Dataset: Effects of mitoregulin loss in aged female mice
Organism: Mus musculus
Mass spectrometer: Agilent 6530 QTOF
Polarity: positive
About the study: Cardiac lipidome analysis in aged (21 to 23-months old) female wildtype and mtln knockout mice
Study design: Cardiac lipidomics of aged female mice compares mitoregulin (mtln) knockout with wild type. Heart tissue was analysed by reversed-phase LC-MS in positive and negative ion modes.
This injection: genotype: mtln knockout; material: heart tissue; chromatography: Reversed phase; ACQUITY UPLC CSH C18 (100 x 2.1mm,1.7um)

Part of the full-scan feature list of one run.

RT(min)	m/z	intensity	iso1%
7.09	766.558	4.1e5	40
7.09	749.533	7.3e4	43
7.09	577.519	5.8e4	41
7.09	1539.078	3.1e4	-
7.11	1548.126	3.4e5	99
7.12	758.572	9.3e6	48
7.12	758.785	5.7e5	46
7.12	1516.136	2.5e5	93
7.13	812.551	4.1e4	47
7.15	780.554	4.5e4	46
7.16	1542.149	7.6e4	93
7.16	586.438	5.0e4	39
7.16	687.559	3.2e4	45
7.16	1578.154	2.8e4	90
7.18	717.591	6.5e4	43
7.18	1575.148	5.2e4	-
7.18	673.543	3.1e4	45
7.19	820.589	1.1e6	54
7.20	784.589	4.0e6	49
7.20	816.593	6.5e5	52
7.20	740.525	3.5e5	43
7.20	1568.159	4.3e4	94
7.21	1576.156	3.3e4	72
7.24	720.556	1.3e5	41
7.24	846.602	5.1e4	52
7.25	792.592	1.7e6	51
7.26	814.573	2.9e4	48
7.29	775.587	3.2e4	48
7.32	753.616	2.3e6	45
7.32	818.607	3.1e5	50
7.32	752.607	1.4e5	-
7.34	766.574	1.1e6	51
7.34	716.525	1.9e5	41
7.34	1501.132	5.4e4	89
7.34	1514.077	4.3e4	97
7.34	1532.105	3.2e4	92
7.34	1556.103	2.7e4	94
7.35	746.571	1.1e5	45
7.37	748.531	4.2e6	49
7.37	1496.053	3.2e5	95
7.38	770.515	4.2e4	44
7.38	1540.101	2.5e4	94
7.39	605.316	4.8e4	34
7.39	1526.064	2.7e4	91
7.41	796.588	6.8e5	48
7.41	778.541	2.7e5	46
7.42	1522.065	8.9e4	100
7.44	810.600	3.0e5	45
7.45	774.547	2.0e6	50
7.46	822.602	1.1e5	50
7.46	1548.081	7.7e4	102
7.50	742.574	5.1e5	44
7.50	768.591	2.5e5	45
7.51	102.128	1.1e6	7
7.51	116.143	2.6e5	8
7.51	118.122	4.3e4	8
7.51	130.158	3.0e4	10
7.52	794.608	3.7e5	47
7.52	772.588	2.8e5	45
7.52	766.552	1.4e5	-
7.52	804.589	9.7e4	48
7.52	1194.820	9.1e4	80
7.54	856.585	9.7e4	52
7.54	1608.143	3.9e4	95
7.60	834.605	2.1e7	59
7.60	1668.199	1.6e6	109
7.60	836.836	2.2e5	-
7.60	836.978	9.3e4	-
7.61	1558.121	3.7e4	95
7.63	724.529	1.8e5	44
7.63	1565.198	2.7e4	102
7.64	731.609	5.3e5	44
7.66	1568.168	2.9e5	99
7.66	860.617	8.5e4	52
7.66	1584.136	4.3e4	100
7.67	750.546	3.5e5	45
7.69	734.573	4.2e6	45
7.69	1468.133	4.2e4	91
7.71	770.606	3.5e4	48
7.73	1594.182	1.8e5	102
7.73	1494.150	9.6e4	91
7.73	776.561	8.4e4	46
7.74	102.128	5.0e5	7
7.76	760.589	9.7e6	48
7.76	760.806	5.7e5	47
7.76	1520.170	3.0e5	96
7.76	757.625	2.9e5	48
7.76	116.143	1.2e5	9
7.76	782.570	9.1e4	46
7.76	762.937	2.9e4	-
7.77	700.529	8.6e4	40
7.79	1570.180	2.2e5	99
7.79	1644.192	2.6e4	106
7.80	1552.133	1.1e5	98
7.83	810.825	6.7e5	51
7.83	812.966	3.8e4	-
7.84	810.604	1.1e7	53
7.84	1620.195	3.1e5	105
7.84	814.604	5.5e4	-
7.85	792.557	7.3e6	52
7.85	1584.102	7.0e5	102
7.85	1602.149	4.2e5	102
7.86	792.773	4.1e5	54
7.89	1646.208	6.9e4	98
7.89	1628.162	5.4e4	99
7.89	726.544	3.0e4	46
7.90	836.620	1.9e6	53
7.91	1000.564	3.6e4	78
7.93	832.584	2.9e4	50
7.95	1596.195	9.7e4	100
7.95	750.546	5.8e4	46
7.95	733.622	2.5e4	-
7.96	1578.150	7.8e4	96
7.97	818.608	3.5e5	51
7.98	786.604	8.6e6	51
7.98	786.818	5.4e5	47
7.99	1572.198	2.1e5	100
7.99	790.606	4.3e4	-
8.01	808.584	1.1e5	47
8.02	718.543	8.2e4	41
8.05	848.620	7.8e5	56
8.05	1554.149	6.2e4	98
8.08	768.558	3.1e6	48
8.09	745.623	2.7e5	44
8.09	1536.105	2.0e5	98
8.10	718.574	1.6e5	43
8.10	790.556	5.8e4	45
8.10	1562.116	3.2e4	84
8.11	794.574	2.7e5	45
8.11	820.623	1.6e5	49
8.11	796.599	4.7e4	-
8.12	748.588	1.1e5	43
8.14	862.634	1.3e5	54
8.15	102.128	1.1e6	8
8.15	116.143	2.6e5	8
8.15	118.122	4.1e4	8
8.15	130.158	2.9e4	10
8.16	638.656	4.2e4	45
8.16	858.598	2.8e4	52
8.17	836.619	1.1e6	55
8.17	774.602	1.7e5	47
8.17	537.536	9.0e4	36
8.17	624.641	4.0e4	47
8.19	812.619	7.7e5	52
8.19	720.591	8.6e4	42
8.19	771.636	6.9e4	-
8.19	1199.981	5.0e4	86
8.23	1520.106	2.7e4	97
8.24	680.483	4.3e6	48
8.24	1342.930	4.1e6	94
8.24	750.562	3.8e6	53
8.24	663.457	3.1e6	47
8.24	776.562	1.9e6	50
8.24	778.581	4.3e5	34
8.24	680.683	2.4e5	-
8.24	736.545	1.8e5	49
8.24	1325.901	1.6e5	93
8.24	1439.006	1.2e5	98
8.24	1552.111	7.6e4	100
8.24	1347.903	5.5e4	-
8.25	764.577	3.8e6	54
8.27	1413.005	6.8e4	100
8.28	806.571	1.1e5	49
8.28	634.541	4.6e4	43
8.28	1348.890	4.0e4	40
8.28	802.578	3.4e4	51
8.29	824.619	1.7e5	49
8.30	746.606	1.7e5	42
8.31	708.511	3.3e4	45
8.35	685.437	6.9e4	41
8.41	796.606	4.9e4	42
8.42	794.574	2.5e5	46
8.43	800.617	1.2e5	47
8.43	658.541	4.1e4	47
8.46	702.544	3.8e4	42
8.47	838.634	3.0e5	50
8.48	862.634	2.2e5	52
8.49	752.562	3.0e5	43
8.50	772.621	3.8e4	47
8.51	782.607	4.8e4	-
8.53	759.641	1.5e6	52
8.53	778.577	1.6e5	48
8.53	781.619	8.2e4	-
8.54	729.426	1.7e5	60
8.55	762.605	1.2e6	49
8.55	784.584	4.5e4	-
8.63	788.619	4.6e6	50
8.63	1576.224	8.0e4	97
8.63	741.554	4.7e4	46
8.65	811.664	3.2e5	49
8.66	810.600	1.7e5	-
8.66	728.560	1.0e5	45
8.67	785.655	3.3e5	51
8.69	796.587	3.0e4	-
8.75	814.634	2.3e5	48
8.88	615.498	7.8e4	38
8.88	610.542	5.5e4	39
8.88	746.572	5.3e4	46
8.95	636.558	1.4e5	41
8.95	641.513	1.3e5	41
